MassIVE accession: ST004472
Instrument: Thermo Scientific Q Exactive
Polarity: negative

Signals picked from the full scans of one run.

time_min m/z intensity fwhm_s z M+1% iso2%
14.21 362.897 1.7e4 10 - - -
14.21 336.795 1.6e4 9 - - -
14.24 198.931 7.8e4 22 - - -
14.24 159.939 6.0e4 25 - - -
14.24 316.926 4.7e4 17 - - -
14.24 138.890 3.8e4 19 - - -
14.24 260.906 3.2e4 35 - - -
14.24 340.796 3.1e4 16 - - -
14.24 126.860 3.1e4 22 - - -
14.24 100.968 3.0e4 9 - - -
14.24 74.988 2.9e4 13 - - -
14.24 244.874 2.9e4 23 - - -
14.24 238.912 2.7e4 20 - - -
14.24 187.905 2.7e4 14 - - -
14.24 548.015 2.5e4 93 - - -
14.24 180.842 2.5e4 20 - - -
14.24 214.896 2.3e4 10 - - -
14.24 200.903 2.0e4 20 - - -
14.24 266.909 1.5e4 25 - - -
14.24 389.290 1.4e4 7 - - -
14.26 200.892 7.8e4 13 - - -
14.26 217.853 7.3e4 16 - - -
14.26 332.940 5.1e4 30 - - -
14.26 214.859 3.1e4 14 - - -
14.26 154.941 2.9e4 22 - - -
14.26 138.910 2.7e4 25 - - -
14.26 302.916 2.7e4 48 - - -
14.26 219.942 2.7e4 25 - - -
14.26 160.935 2.6e4 32 - - -
14.26 285.919 2.4e4 29 - - -
14.26 200.859 2.3e4 17 - - -
14.26 171.910 2.2e4 6 - - -
14.26 258.940 2.1e4 7 - - -
14.26 428.837 1.9e4 27 - - -
14.26 218.852 1.9e4 9 - - -
14.26 121.004 1.6e4 17 - - -
14.26 175.934 1.6e4 17 - - -
14.26 177.908 1.6e4 17 - - -
14.26 315.893 1.6e4 10 - - -
14.26 155.107 1.5e4 25 - - -
14.29 97.931 6.6e4 23 - - -
14.29 177.903 6.1e4 27 - - -
14.29 133.923 5.6e4 26 - - -
14.29 176.949 5.4e4 16 - - -
14.29 316.890 5.2e4 23 1 30 -
14.29 275.878 5.0e4 16 - - -
14.29 150.889 2.9e4 26 - - -
14.29 336.878 2.9e4 13 - - -
14.29 216.033 2.4e4 44 - - -
14.29 78.965 2.4e4 28 - - -
14.29 199.897 2.2e4 13 - - -
14.29 309.171 1.8e4 149 - - -
14.29 224.835 1.8e4 16 - - -
14.29 136.942 1.5e4 19 - - -
14.31 356.977 8.8e4 28 - - -
14.31 238.949 6.3e4 27 - - -
14.31 392.907 4.1e4 35 - - -
14.31 156.944 4.1e4 7 - - -
14.31 178.945 3.9e4 14 - - -
14.31 100.968 3.3e4 6 - - -
14.31 142.944 3.1e4 28 - - -
14.31 237.068 2.9e4 22 - - -
14.31 100.933 2.9e4 16 - - -
14.31 117.919 2.5e4 26 - - -
14.31 273.026 2.3e4 23 - - -
14.31 178.903 2.2e4 49 - - -
14.31 280.934 2.2e4 46 - - -
14.31 136.898 2.1e4 20 - - -
14.33 99.971 4.4e4 23 - - -
14.33 274.887 4.1e4 26 - - -
14.33 118.899 3.1e4 25 - - -
14.33 122.024 3.0e4 7 - - -
14.33 130.060 3.0e4 87 - - -
14.33 196.072 2.5e4 64 - - -
14.33 200.173 1.8e4 64 - - -
14.33 332.850 1.6e4 16 - - -
14.33 134.922 1.6e4 14 - - -
14.33 156.066 1.6e4 66 - - -
14.36 368.871 4.3e4 28 1 31 -
14.36 291.893 3.2e4 29 - - -
14.36 239.129 1.3e4 14 - - -
14.38 210.900 4.0e4 28 - - -
14.38 178.911 2.9e4 25 - - -
14.38 446.848 1.5e4 9 - - -
14.38 110.024 1.5e4 89 - - -
14.41 122.024 2.6e4 7 - - -
14.41 130.929 2.5e4 29 - - -
14.41 144.045 1.9e4 66 - - -
14.41 314.945 1.3e4 10 - - -
14.43 110.036 1.7e4 51 - - -
14.45 118.051 7.1e4 85 - - -
14.45 262.955 2.4e4 39 - - -
14.45 134.945 2.0e4 15 - - -
14.45 236.887 1.7e4 20 - - -
14.48 112.004 1.3e4 28 - - -
14.48 196.983 1.2e4 10 - - -
14.53 157.994 1.7e4 21 - - -
14.53 327.181 1.7e4 65 - - -
14.53 200.054 1.3e4 22 - - -
14.53 244.905 1.1e4 13 - - -
14.53 168.030 1.1e4 15 - - -
14.55 101.006 1.7e4 57 - - -
14.55 118.918 1.6e4 48 - - -
14.55 141.092 1.4e4 7 - - -
14.55 422.927 1.3e4 10 - - -
14.55 218.976 1.3e4 40 - - -
14.55 82.030 1.3e4 12 - - -
14.55 238.994 1.2e4 13 - - -
14.58 220.944 3.0e4 42 - - -
14.58 204.913 2.1e4 34 - - -
14.58 128.071 1.3e4 25 - - -
14.58 129.030 1.3e4 13 - - -
14.60 104.035 9.3e4 50 - - -
14.60 138.970 1.6e4 36 - - -
14.60 174.930 1.4e4 35 - - -
14.62 342.917 2.7e4 50 - - -
14.62 278.997 2.4e4 46 - - -
14.62 134.973 1.8e4 67 - - -
14.62 260.998 1.5e4 37 - - -
14.62 102.064 1.5e4 61 - - -
14.62 197.093 1.4e4 55 - - -
14.62 295.085 1.2e4 15 - - -
14.62 259.990 1.2e4 33 - - -
14.65 121.014 5.9e4 51 - - -
14.65 141.070 5.3e4 28 - - -
14.65 198.991 4.1e4 41 - - -
14.65 95.010 4.0e4 16 - - -
14.65 155.063 3.5e4 16 - - -
14.65 126.951 3.4e4 16 - - -
14.65 136.016 1.9e4 111 - - -
14.65 115.003 1.0e4 15 - - -
14.67 77.969 1.5e4 53 - - -
14.67 186.038 1.4e4 39 - - -
14.67 147.020 1.3e4 120 - - -
14.67 335.902 1.2e4 12 - - -
14.70 156.944 5.4e4 45 - - -
14.70 279.000 5.4e4 48 - - -
14.70 418.901 2.0e4 38 - - -
14.70 118.969 1.5e4 41 - - -
14.70 157.976 1.3e4 26 - - -
14.70 121.021 1.3e4 55 - - -
14.70 241.018 1.2e4 29 - - -
14.70 295.183 1.2e4 33 - - -
14.72 256.961 5.1e4 47 - - -
14.72 300.870 4.6e4 73 - - -
14.72 391.908 4.2e4 43 - - -
14.72 276.931 4.2e4 71 - - -
14.72 200.023 3.9e4 120 - - -
14.72 194.939 3.1e4 49 - - -
14.72 334.938 2.9e4 42 - - -
14.72 293.015 2.2e4 56 - - -
14.72 108.021 1.6e4 79 - - -
14.72 361.000 1.4e4 41 - - -
14.72 288.909 1.3e4 26 - - -
14.72 111.025 1.3e4 52 - - -
14.72 221.066 1.2e4 15 - - -
14.75 279.997 5.4e4 62 - - -
14.75 340.924 4.0e4 53 - - -
14.75 315.927 3.7e4 34 - - -
14.75 295.920 2.9e4 49 - - -
14.75 174.962 2.6e4 47 - - -
14.75 398.123 1.5e4 45 - - -
14.77 300.968 3.7e4 40 - - -
14.77 292.891 3.2e4 48 - - -
14.77 159.009 2.9e4 55 - - -
14.77 322.044 1.6e4 40 - - -
14.77 339.927 1.5e4 31 - - -
14.77 105.046 1.5e4 55 - - -
14.77 197.958 1.3e4 28 - - -
14.77 137.940 1.1e4 34 - - -
14.80 155.063 3.6e4 50 - - -
14.80 75.029 2.6e4 40 - - -
14.80 119.058 2.4e4 38 - - -
14.80 267.090 2.4e4 129 - - -
14.80 113.061 1.4e4 42 - - -
14.80 382.971 1.4e4 37 - - -
14.80 199.097 1.3e4 31 - - -
14.82 237.957 1.7e4 26 - - -
14.84 198.954 5.0e4 53 - - -
14.84 233.924 2.9e4 39 - - -
14.84 321.046 1.9e4 48 - - -
14.84 241.001 1.5e4 36 - - -
14.84 161.035 1.3e4 95 - - -
14.84 425.123 1.1e4 19 - - -
14.84 223.002 1.0e4 17 - - -
14.84 154.087 1.0e4 9 - - -
14.87 233.978 3.1e4 47 - - -
14.87 220.147 1.9e4 67 - - -
14.87 178.962 1.4e4 81 - - -
14.89 154.062 1.3e4 38 - - -
14.89 141.092 1.3e4 88 - - -
14.89 258.975 1.0e4 13 - - -
14.92 254.961 8.4e4 53 - - -
14.92 116.972 4.3e4 26 - - -
14.92 276.943 2.4e4 58 - - -
14.92 292.946 2.4e4 43 - - -
14.92 222.990 2.0e4 44 - - -
14.92 252.978 2.0e4 39 - - -
14.92 215.015 1.8e4 109 - - -
14.92 157.024 1.7e4 59 - - -
14.92 131.090 1.6e4 39 - - -
14.92 293.999 1.2e4 80 - - -
14.92 311.901 1.1e4 19 - - -
14.94 197.994 6.7e4 47 - - -
14.94 310.902 5.6e4 38 - - -
14.94 210.931 4.1e4 38 - - -
14.94 95.010 4.1e4 41 - - -
14.94 336.964 3.7e4 55 - - -
14.94 325.967 2.4e4 38 - - -
14.94 234.921 1.8e4 45 - - -
14.94 398.024 1.7e4 44 - - -
14.94 378.847 1.5e4 25 - - -
14.94 174.947 1.5e4 26 - - -
14.94 433.955 1.3e4 24 - - -
14.94 300.979 1.2e4 28 - - -
14.94 121.004 1.2e4 73 - - -
14.94 149.055 1.1e4 14 - - -
14.94 209.934 1.1e4 24 - - -
14.94 179.114 1.1e4 12 - - -
14.97 77.015 6.2e4 15 - - -
14.97 178.983 5.8e4 43 - - -
14.97 257.015 5.5e4 45 - - -
14.97 258.921 3.9e4 46 - - -
14.97 336.898 3.5e4 42 - - -
14.97 248.986 2.5e4 56 - - -
14.97 148.973 1.9e4 45 - - -
14.97 244.961 1.9e4 53 - - -
14.97 358.946 1.8e4 53 - - -
14.97 303.997 1.6e4 30 - - -
14.97 357.974 1.4e4 39 - - -
14.97 213.149 1.4e4 26 - - -
14.97 163.076 1.2e4 23 - - -
14.97 116.080 1.2e4 83 - - -
14.97 214.985 1.1e4 15 - - -
14.97 111.045 1.1e4 11 - - -
14.97 223.134 1.1e4 80 - - -
14.97 82.030 9.8e3 78 - - -
14.97 225.169 9.6e3 8 - - -
14.99 155.947 7.9e4 50 - - -
14.99 201.020 5.7e4 48 - - -
14.99 250.981 3.6e4 42 - - -
14.99 286.912 2.3e4 41 - - -
14.99 304.994 2.1e4 50 - - -
14.99 117.001 1.5e4 78 - - -
14.99 128.071 1.3e4 97 - - -
14.99 235.837 1.3e4 40 - - -
14.99 129.030 1.1e4 17 - - -
14.99 78.967 1.0e4 15 - - -
14.99 249.986 9.8e3 6 - - -
15.02 94.951 4.4e4 48 - - -
15.02 154.940 3.7e4 52 - - -
15.02 126.859 3.6e4 72 - - -
15.02 118.975 2.5e4 65 - - -
15.02 172.885 2.2e4 70 - - -
15.02 113.035 1.4e4 77 - - -
15.02 115.939 1.3e4 73 - - -
15.02 300.904 1.2e4 32 - - -
15.02 222.030 1.2e4 10 - - -
15.02 269.248 1.0e4 74 - - -
15.02 169.123 1.0e4 8 - - -
15.03 356.011 1.2e4 85 - - -
15.03 102.038 8.4e3 9 - - -
15.04 221.066 1.2e4 27 - - -
15.05 97.931 9.3e3 4 - - -
15.06 197.082 1.3e4 4 - - -
15.06 111.009 8.9e3 6 - - -
15.07 121.014 5.3e4 4 - - -
15.08 77.015 5.4e4 4 - - -
15.08 108.045 9.5e3 19 - - -
15.09 155.064 2.2e4 9 - - -
15.10 144.020 1.1e4 41 - - -
15.10 254.139 7.8e3 3 - - -
15.11 144.975 2.8e4 62 - - -
15.11 131.082 9.6e3 5 - - -
15.11 164.035 7.6e3 6 - - -
15.12 206.950 1.6e4 50 - - -
15.12 130.095 7.9e3 8 - - -
15.13 121.014 4.3e4 4 - - -
15.13 122.024 2.4e4 7 - - -
15.13 234.158 9.4e3 11 - - -
15.13 141.004 9.4e3 3 - - -
15.13 138.987 7.6e3 5 - - -
15.13 236.069 7.5e3 14 - - -
15.14 176.983 5.7e4 87 - - -
15.14 100.040 9.3e3 4 - - -
15.14 346.928 8.3e3 15 - - -
15.15 77.015 5.0e4 9 - - -
15.15 99.037 7.6e3 11 - - -
15.17 228.931 6.3e4 32 - - -
15.17 328.984 4.3e4 26 - - -
15.17 294.903 2.6e4 17 - - -
15.17 78.966 8.6e3 17 - - -
15.17 492.990 7.8e3 12 - - -
15.18 140.964 8.4e4 3 - - -
15.18 141.071 8.2e4 4 - - -
15.18 368.976 1.9e4 20 - - -
15.18 410.987 1.8e4 25 - - -
15.18 272.921 1.3e4 26 - - -
15.18 347.990 1.3e4 65 - - -
15.18 175.995 9.7e3 10 - - -
15.19 211.882 7.1e4 64 - - -
15.19 352.945 3.2e4 19 - - -
15.19 392.938 1.3e4 13 - - -
15.19 224.023 1.0e4 18 - - -
15.19 371.951 9.9e3 12 - - -
15.19 142.023 7.8e3 10 - - -
15.20 270.942 8.9e4 33 - - -
15.20 121.014 4.1e4 5 - - -
15.20 376.906 1.7e4 18 - - -
15.20 268.924 1.1e4 19 - - -
15.20 427.018 1.0e4 12 - - -
15.21 140.963 9.8e4 12 - - -
15.21 450.979 1.1e4 10 - - -
15.21 225.169 8.8e3 5 - - -
15.21 150.056 8.7e3 7 - - -
15.21 400.867 8.2e3 8 - - -
15.21 112.051 7.7e3 8 - - -
15.22 145.970 5.0e4 56 - - -
15.22 74.024 1.8e4 6 - - -
15.23 141.070 9.3e4 14 - - -
15.23 434.948 1.1e4 16 - - -
15.23 111.009 1.0e4 33 - - -
15.23 84.009 8.0e3 6 - - -
15.24 310.935 3.5e4 20 - - -
15.24 334.896 1.9e4 16 - - -
15.25 199.097 1.0e4 23 - - -
15.25 97.040 9.8e3 28 - - -
15.26 273.917 1.9e4 56 - - -
15.26 313.909 1.8e4 24 - - -
15.26 358.946 9.9e3 12 - - -
15.26 254.139 9.4e3 9 - - -
15.27 147.022 4.9e4 9 - - -
15.27 106.024 1.4e4 12 - - -
15.27 141.030 1.3e4 13 - - -
15.28 355.920 1.3e4 59 - - -
15.30 247.937 1.5e4 56 - - -
15.31 101.981 8.3e4 73 - - -
15.31 77.015 4.6e4 27 - - -
15.31 289.948 3.0e4 56 - - -
15.31 295.085 8.4e3 8 - - -
15.31 127.996 7.8e3 10 - - -
15.32 307.997 9.7e3 3 - - -
15.33 121.014 4.5e4 8 - - -
15.33 207.945 4.2e4 62 - - -
15.33 93.009 1.1e4 71 - - -
15.33 92.025 8.9e3 14 - - -
15.33 210.931 8.0e3 7 - - -
15.34 111.045 1.1e4 27 - - -
15.35 147.970 1.2e4 66 - - -
15.35 390.000 1.1e4 21 - - -
15.35 281.248 9.6e3 5 - - -
15.35 129.019 8.0e3 18 - - -
15.35 136.051 7.7e3 8 - - -
15.36 279.000 3.6e4 5 - - -
15.37 116.972 2.4e4 57 - - -
15.37 163.076 8.1e3 15 - - -
15.38 157.976 1.1e4 82 - - -
15.39 156.998 8.5e4 7 - - -
15.40 121.014 3.8e4 3 - - -
15.40 181.042 1.0e4 8 - - -
15.42 181.053 1.3e4 215 - - -
15.42 169.123 1.0e4 32 - - -
15.42 164.035 7.8e3 15 - - -
15.43 112.004 8.1e3 12 - - -
15.44 94.951 2.3e4 8 - - -
15.44 331.959 2.0e4 62 - - -
15.44 100.926 8.5e3 14 - - -
15.45 249.955 4.5e4 70 - - -
15.45 121.072 1.7e4 9 - - -
15.45 330.990 1.0e4 10 - - -
15.45 361.000 8.6e3 5 - - -
15.45 207.139 7.8e3 10 - - -
15.46 141.070 7.3e4 10 - - -
15.46 147.022 5.1e4 14 - - -
15.46 155.063 3.1e4 16 - - -
15.46 95.010 2.9e4 16 - - -
15.46 126.950 2.1e4 19 - - -
15.46 119.058 1.6e4 10 - - -
15.46 292.923 1.6e4 52 - - -
15.46 175.995 8.0e3 9 - - -
15.47 177.908 8.2e3 5 - - -
15.48 156.998 7.9e4 5 - - -
15.48 136.051 9.7e3 38 - - -
15.49 140.964 7.0e4 7 - - -
15.49 146.909 4.5e4 14 - - -
15.49 154.940 3.0e4 5 - - -
15.49 123.988 2.4e4 72 - - -
15.50 238.949 8.6e3 5 - - -
15.54 146.908 6.2e4 13 - - -
15.54 141.030 1.1e4 13 - - -
15.54 303.997 1.0e4 33 - - -
15.54 102.038 9.7e3 16 - - -
15.55 279.000 5.0e4 16 - - -
15.55 257.935 1.3e4 64 - - -
15.55 78.967 1.0e4 13 - - -
15.55 254.140 9.4e3 13 - - -
15.55 307.956 9.4e3 11 - - -
15.55 330.990 8.0e3 7 - - -
15.56 121.021 9.5e3 38 - - -
15.56 138.987 8.7e3 22 - - -
